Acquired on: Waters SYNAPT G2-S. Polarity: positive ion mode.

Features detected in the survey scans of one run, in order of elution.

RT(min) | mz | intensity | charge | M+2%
3.56 | 191.001 | 3.9e3 | - | -
3.62 | 483.146 | 2.2e4 | 1 | -
3.62 | 130.065 | 9.9e3 | - | -
3.62 | 383.130 | 7.2e3 | - | -
3.62 | 477.136 | 5.6e3 | - | -
3.62 | 497.125 | 3.5e3 | - | -
3.62 | 387.162 | 3.2e3 | - | -
3.62 | 307.115 | 2.7e3 | - | -
3.62 | 249.111 | 2.7e3 | - | -
3.62 | 499.114 | 2.7e3 | - | -
3.70 | 131.049 | 5.2e4 | - | -
3.70 | 449.140 | 4.8e4 | - | -
3.70 | 228.063 | 3.1e4 | - | -
3.70 | 103.054 | 2.8e4 | - | -
3.70 | 171.080 | 1.1e4 | - | -
3.70 | 233.117 | 5.8e3 | - | -
3.70 | 354.227 | 5.7e3 | - | -
3.70 | 118.065 | 2.9e3 | - | -
3.70 | 137.060 | 2.6e3 | - | -
3.76 | 481.130 | 5.3e3 | - | -
3.76 | 263.089 | 3.7e3 | - | -
3.76 | 421.110 | 3.6e3 | - | -
3.76 | 425.142 | 3.6e3 | 1 | -
3.76 | 445.110 | 2.2e3 | - | -
3.84 | 185.115 | 9.7e3 | - | -
3.84 | 358.222 | 4.7e3 | - | -
3.84 | 251.126 | 2.7e3 | 1 | -
3.84 | 407.132 | 2.6e3 | 1 | -
3.89 | 399.163 | 3.5e3 | - | -
3.89 | 421.160 | 2.4e3 | - | -
4.03 | 509.162 | 2.5e4 | - | -
4.03 | 328.211 | 1.5e4 | 1 | -
4.03 | 239.139 | 1.4e4 | - | -
4.03 | 197.081 | 1.0e4 | - | -
4.03 | 265.105 | 1.0e4 | 1 | -
4.03 | 397.146 | 6.4e3 | - | -
4.03 | 287.201 | 5.1e3 | - | -
4.03 | 197.129 | 4.6e3 | - | -
4.03 | 333.131 | 4.4e3 | - | -
4.03 | 221.115 | 2.4e3 | - | -
